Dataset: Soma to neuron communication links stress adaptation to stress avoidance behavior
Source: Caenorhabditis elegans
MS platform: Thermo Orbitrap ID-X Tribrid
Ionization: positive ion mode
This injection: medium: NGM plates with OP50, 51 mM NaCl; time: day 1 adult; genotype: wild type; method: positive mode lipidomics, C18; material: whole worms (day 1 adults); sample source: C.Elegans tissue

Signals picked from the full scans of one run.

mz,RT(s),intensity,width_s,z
262.2011,59,4.6e5,9,-
359.2062,59,3.2e5,9,-
450.2695,59,2.7e5,26,-
257.2110,59,2.6e5,12,-
300.2531,59,2.4e5,25,-
342.3001,59,2.3e5,9,-
527.3688,59,2.0e5,8,-
326.2323,59,2.0e5,14,-
350.2172,59,1.9e5,18,-
256.8504,59,1.9e5,11,-
574.2855,60,9.2e5,9,1
621.3717,60,6.5e5,9,-
467.2501,60,6.4e5,8,-
368.3521,60,6.2e5,14,-
462.2419,60,3.9e5,8,-
264.1956,60,3.8e5,17,-
279.0932,60,3.4e5,8,-
352.2328,60,3.2e5,8,-
297.2060,60,3.1e5,18,-
357.0488,60,3.1e5,12,-
323.2579,60,3.0e5,18,-
304.2117,60,2.8e5,18,-
361.2636,60,2.2e5,8,-
279.2316,60,2.1e5,14,-
428.2275,60,2.0e5,6,-
360.2018,60,2.0e5,11,-
419.7744,62,1.3e6,11,-
255.1953,62,9.9e5,17,1
287.1752,62,9.6e5,11,-
701.3795,62,6.8e5,9,1
419.3012,62,5.8e5,9,-
330.2637,62,5.7e5,8,-
698.3897,62,4.2e5,11,1
281.2109,62,4.0e5,21,-
257.2222,62,3.8e5,11,-
387.1800,62,3.5e5,8,-
325.2008,62,2.7e5,18,-
271.1538,62,2.4e5,15,-
263.2003,62,2.0e5,12,-
463.3642,63,2.1e6,11,1
477.3797,63,1.2e6,11,1
838.5415,63,1.1e6,11,1
269.2109,63,4.9e5,18,-
325.2371,63,4.0e5,14,-
328.2846,63,3.8e5,17,-
348.2016,63,2.7e5,14,-
354.2634,63,1.9e5,9,-
318.2272,63,1.9e5,14,-
421.3169,65,1.7e6,9,-
452.2254,65,6.5e5,9,-
277.1432,65,5.7e5,9,-
434.3119,65,4.3e5,8,-
456.7925,65,4.2e5,18,-
520.2749,65,3.1e5,11,-
435.3331,65,2.5e5,14,-
299.1210,65,2.4e5,8,-
485.2380,65,2.4e5,9,-
301.1645,65,2.3e5,224,-
384.2744,65,2.1e5,11,-
392.2643,65,2.0e5,14,-
376.2593,66,2.1e6,11,1
504.3476,66,1.3e6,11,2
463.8013,66,6.4e5,11,-
812.4450,66,5.4e5,6,-
398.2408,66,5.4e5,11,-
283.2266,66,4.8e5,24,-
1007.6886,66,3.8e5,11,-
414.9818,66,3.5e5,18,-
446.2378,66,3.3e5,14,-
446.2534,68,1.2e6,18,1
432.2221,68,9.8e5,14,-
340.2481,68,6.7e5,6,-
453.2090,68,6.1e5,9,-
297.1330,68,5.6e5,15,-
431.2057,68,4.4e5,17,-
502.2793,68,3.5e5,14,-
476.2640,68,3.1e5,15,-
416.2641,68,2.7e5,55,-
265.1797,68,2.2e5,38,-
397.1927,68,2.0e5,12,-
381.2996,68,1.9e5,24,-
448.2534,69,1.9e6,11,1
358.2221,69,5.0e5,9,-
502.2644,69,4.5e5,20,-
458.2747,69,3.6e5,17,-
415.4367,69,3.0e5,17,-
374.2172,69,3.0e5,163,-
263.1276,69,2.4e5,17,-
545.3218,71,9.3e5,18,1
507.2810,71,9.2e5,11,-
531.1522,71,9.0e5,15,-
277.1068,71,7.9e5,14,-
472.2690,71,7.6e5,11,-
321.2422,71,4.1e5,35,-
460.2899,71,4.1e5,20,-
818.3584,71,3.9e5,9,-
672.3502,71,2.8e5,14,-
290.2113,71,2.6e5,15,-
415.1971,72,2.6e6,11,1
270.3153,72,2.5e6,11,1
413.2171,72,2.3e6,11,1
432.2181,72,1.9e6,12,1
432.2571,72,1.8e6,12,-
517.3356,72,1.6e6,14,-
250.1184,72,1.5e6,8,1
415.2351,72,1.3e6,12,-
467.3479,72,9.2e5,8,-
416.1961,72,8.0e5,14,-
279.1224,72,7.6e5,12,-
435.1982,72,6.3e5,12,-
530.3433,72,5.9e5,8,-
344.2795,72,3.9e5,17,-
757.4477,72,3.6e5,21,-
494.2867,72,3.4e5,11,-
533.1476,72,3.1e5,18,-
353.2318,72,2.5e5,32,-
926.5941,72,2.1e5,15,-
335.2579,72,1.9e5,44,-
314.3051,74,1.4e6,6,-
501.2953,74,5.8e5,20,-
268.2268,74,4.5e5,21,-
664.3223,74,4.5e5,8,-
457.2949,74,3.2e5,11,-
293.2473,74,2.8e5,26,-
286.2011,74,2.5e5,8,-
334.2375,75,6.0e5,6,-
281.1745,75,3.2e5,14,-
912.5781,75,1.9e5,6,-
283.1902,77,6.5e5,15,-
548.3739,77,2.7e5,15,2
397.7976,77,2.4e5,9,-
438.2610,78,6.7e5,8,-
266.2476,78,6.0e5,8,-
254.2113,78,3.4e5,17,-
279.2317,78,2.7e5,87,-
325.2372,78,2.5e5,29,-
311.2215,78,2.2e5,29,-
367.2473,78,1.9e5,14,-
387.1928,80,2.7e6,9,1
743.4320,80,6.4e5,8,1
307.2265,80,5.5e5,17,1
295.2266,80,4.0e5,93,-
404.2193,80,3.6e5,6,-
270.2426,80,3.3e5,17,-
409.1747,80,3.0e5,9,-
289.2160,80,2.6e5,12,-
370.2949,81,7.4e5,12,1
265.2160,81,4.5e5,40,-
500.2769,81,4.5e5,8,-
263.0813,81,4.5e5,9,-
513.8087,81,4.4e5,23,1
297.2423,81,3.7e5,96,-
504.2798,81,3.1e5,8,-
1026.6100,81,2.4e5,23,1
309.2059,81,1.9e5,64,-
365.2684,81,1.9e5,34,-
297.2059,81,1.9e5,50,-
641.4368,83,3.6e5,9,1
430.2697,83,3.2e5,11,-
611.3898,83,2.5e5,9,-
368.3157,83,2.2e5,17,-
304.2997,85,6.3e5,9,1
358.2950,85,5.3e5,11,1
288.2531,85,3.9e5,18,-
546.2695,85,2.5e5,9,-
474.2488,85,1.9e5,9,-
351.2431,86,3.6e5,11,-
530.3431,86,3.6e5,12,1
429.2269,86,3.6e5,12,-
293.2111,86,2.2e5,32,-
490.2432,86,1.9e5,12,-
388.2414,88,1.3e6,11,1
334.1860,88,7.5e5,322,-
307.2630,88,4.7e5,20,1
309.2422,88,4.2e5,37,-
325.2736,88,3.2e5,55,1
420.3106,88,2.8e5,9,-
528.3085,88,2.8e5,9,-
476.2764,88,2.7e5,8,1
452.2489,88,2.5e5,313,-
325.2008,88,2.4e5,99,-
518.2746,88,2.1e5,9,-
466.2921,88,2.1e5,9,-
794.5882,88,2.0e5,11,-
516.3079,89,1.5e6,11,1
503.3242,89,1.4e6,9,1
1051.7145,89,9.8e5,11,1
625.4419,89,9.2e5,6,1
332.2067,89,3.6e5,138,-
311.2579,89,2.8e5,29,-
255.1590,89,2.4e5,122,-
354.2848,91,1.2e6,11,1
567.3636,91,1.0e6,9,1
584.3062,91,5.5e5,9,1
561.2302,91,3.9e5,12,-
564.3375,91,2.6e5,15,-
351.5775,91,2.2e5,14,-
323.2215,91,2.1e5,58,-
452.2768,92,4.2e5,8,-
496.3027,92,2.4e5,11,-
255.1228,92,2.2e5,140,-
534.2880,94,4.9e5,14,1
392.2278,94,4.7e5,292,-
506.2567,94,4.7e5,14,1
290.1597,94,4.1e5,122,-
489.2298,94,3.2e5,14,-
280.2633,94,2.9e5,9,-
322.1859,94,2.9e5,189,-
576.3690,94,2.8e5,18,2
613.4060,94,1.9e5,6,-
396.3106,94,1.9e5,15,-
251.2004,95,7.9e5,12,1
253.2161,95,2.8e5,53,-
395.2061,100,1.1e6,9,1
467.2272,100,9.9e5,9,1
266.1498,100,4.4e5,12,-
696.3869,100,3.8e5,23,1
492.3077,100,3.2e5,14,1
510.2695,100,3.2e5,8,-
711.4061,100,2.7e5,14,1
587.3323,100,2.5e5,14,1
489.2093,101,1.5e6,12,1
554.3320,101,9.2e5,9,1
452.3216,101,7.4e5,12,1
525.2804,101,5.3e5,9,1
568.3475,101,2.7e5,12,-
339.2528,101,2.6e5,47,-
559.3005,101,2.5e5,15,-
292.2270,101,2.1e5,12,-
406.2797,101,2.0e5,140,-
457.2771,101,1.9e5,12,-
318.1910,103,8.0e5,316,1
294.2062,103,3.2e5,11,-
442.2583,103,2.2e5,8,-
321.2787,103,2.0e5,21,-
376.1966,103,2.0e5,172,-
272.1492,103,1.9e5,123,-
388.2415,104,6.8e5,11,1
857.4636,104,3.6e5,8,1
274.1648,104,3.1e5,146,-
491.2872,104,2.0e5,14,-
564.3057,106,2.4e6,12,1
323.2579,106,9.5e5,21,1
367.3204,106,3.0e5,15,-
379.2157,106,2.5e5,143,-
390.2121,106,2.3e5,117,-
434.2382,106,2.2e5,307,-
251.1279,106,1.9e5,23,-
256.2270,107,1.3e6,12,1
433.1773,107,1.1e6,9,1
478.2353,107,8.9e5,14,1
450.2040,107,4.6e5,9,-
491.2306,107,3.1e5,8,-
542.2964,107,2.5e5,12,-
904.5499,107,2.1e5,15,-
503.3244,109,1.3e6,9,1
472.2902,109,8.5e5,12,1
267.2317,109,7.2e5,23,1
442.7909,109,6.1e5,29,-
626.3450,109,2.3e5,15,-
572.4366,109,2.0e5,18,-
480.3081,110,1.2e6,11,1
422.3263,110,7.3e5,11,1
522.2588,110,3.2e5,9,-
372.3107,112,7.0e5,11,1
274.2739,112,4.0e5,18,-
778.4286,112,2.1e5,23,-
530.3232,112,2.0e5,18,-
298.3467,112,1.9e5,11,-
298.1800,112,1.9e5,12,-
640.3607,113,1.6e6,23,1
561.3636,113,1.1e6,15,2
336.2016,113,4.2e5,321,-
646.4387,113,4.0e5,15,2
1121.7205,113,3.6e5,15,1
484.3841,113,3.1e5,15,-
430.9604,113,2.8e5,23,-
528.4103,113,2.3e5,17,-
374.3263,113,2.1e5,11,-
428.3367,113,2.0e5,36,-
478.3010,113,1.9e5,64,-
410.3264,113,1.9e5,17,-
540.3059,115,4.7e5,14,1
294.2426,115,4.3e5,14,-
340.2844,115,2.2e5,18,-
342.3001,115,2.0e5,53,-
355.2842,115,2.0e5,55,-
268.2633,116,1.1e6,11,1
286.2739,116,1.1e6,11,1
357.2145,116,6.4e5,8,2
735.4037,116,5.3e5,9,1
440.3579,116,3.9e5,15,1
645.9371,118,4.1e5,21,1
438.2611,118,3.8e5,8,-
396.3317,118,3.0e5,18,-
476.2766,120,1.1e6,11,1
567.3636,120,1.1e6,11,1
335.2791,120,3.0e5,15,-
328.2035,120,2.8e5,12,-
598.3820,120,2.5e5,17,2
352.3056,120,2.3e5,17,-
666.3765,120,2.3e5,17,-
431.2949,120,2.0e5,27,3
654.3763,120,1.9e5,18,-
468.3082,121,2.2e6,11,1
267.1718,121,8.6e5,12,1
269.2474,121,5.1e5,17,1
528.2717,121,3.3e5,9,1
286.1566,121,2.3e5,11,-
378.2121,123,1.2e6,313,-
506.3233,123,7.7e5,12,1
334.1779,123,6.6e5,11,1
291.2529,123,5.5e5,14,1
616.3603,123,2.9e5,20,1
360.2017,123,2.3e5,313,-
398.3263,124,8.1e5,12,1
668.3925,124,3.4e5,33,-
318.2426,124,2.5e5,14,-
448.3419,126,6.3e5,12,1
682.3711,127,6.1e5,21,1
326.2689,127,2.0e5,21,-
426.2614,129,1.1e6,8,1
292.2245,129,3.4e5,11,-
605.3899,129,2.4e5,27,2
798.3904,129,2.0e5,6,-
399.2504,130,1.0e6,12,1
452.2769,130,5.0e5,9,-
395.0997,130,1.9e5,11,-
502.2926,132,1.6e6,9,1
324.2168,132,7.6e5,12,1
332.3311,132,3.6e5,11,-
270.2791,132,3.6e5,9,-
408.2227,132,2.5e5,312,-
317.1149,132,2.3e5,12,-
313.2373,132,2.2e5,26,-
258.2426,133,1.4e6,12,1
386.3263,133,1.3e6,11,1
314.2689,133,2.6e5,12,-
630.4785,133,2.0e5,20,-
566.3216,135,5.2e5,15,1
542.4262,135,3.5e5,18,1
586.4525,135,2.9e5,21,-
692.3922,136,6.2e5,21,1
320.2583,138,6.2e5,11,1
295.2631,138,4.3e5,15,1
922.5067,138,3.9e5,76,-
391.3206,138,2.3e5,23,-
351.2528,138,2.3e5,21,-
440.2771,139,1.3e6,8,-
498.4000,139,3.8e5,21,1
351.2893,139,2.3e5,64,-
299.2579,139,2.0e5,9,-
424.3421,141,2.5e6,11,1
454.3738,141,4.9e5,24,1
532.3387,141,2.1e5,11,-
706.4077,142,1.6e6,18,1
300.3261,142,2.8e5,11,-
923.5103,142,2.1e5,76,-
504.3064,144,6.5e5,11,1
642.3768,144,4.8e5,26,-
492.2802,144,2.2e5,310,-
410.3475,145,5.8e5,15,1
462.2695,145,2.2e5,304,-
272.2947,147,1.1e6,9,1
682.4077,147,5.4e5,30,1
337.2737,147,5.1e5,11,-
349.2948,147,3.8e5,15,-
513.8090,147,3.6e5,8,2
366.3213,147,3.4e5,17,-
476.3118,147,3.0e5,11,1
906.5120,147,2.8e5,85,1
655.8999,147,2.5e5,24,-
1026.6101,147,2.4e5,6,-
674.4024,147,2.2e5,14,-
257.1383,147,2.1e5,128,-
500.2748,148,4.6e5,8,-
581.3795,148,2.6e5,8,-
422.2746,148,2.1e5,146,-
898.5069,148,1.9e5,67,-
296.2583,150,1.6e6,12,1
542.3217,150,1.2e6,11,1
305.2686,150,8.0e5,15,1
322.2951,150,2.4e5,14,-
350.3264,150,2.2e5,15,-
684.3870,150,2.0e5,41,-
327.2504,150,2.0e5,15,-
440.2770,151,2.6e6,8,1
756.4443,151,2.2e5,27,1
644.4941,151,1.9e5,21,-
261.2423,151,1.9e5,14,-
580.3602,153,4.5e5,15,1
502.2737,155,2.5e5,14,-
352.2329,155,2.4e5,114,-
476.2852,155,2.3e5,237,-
258.2215,155,2.0e5,9,-
408.2590,156,3.7e5,116,-
372.3471,156,3.6e5,21,-
348.2016,156,3.2e5,143,-
622.3705,156,3.0e5,9,1
842.4529,156,2.2e5,8,-
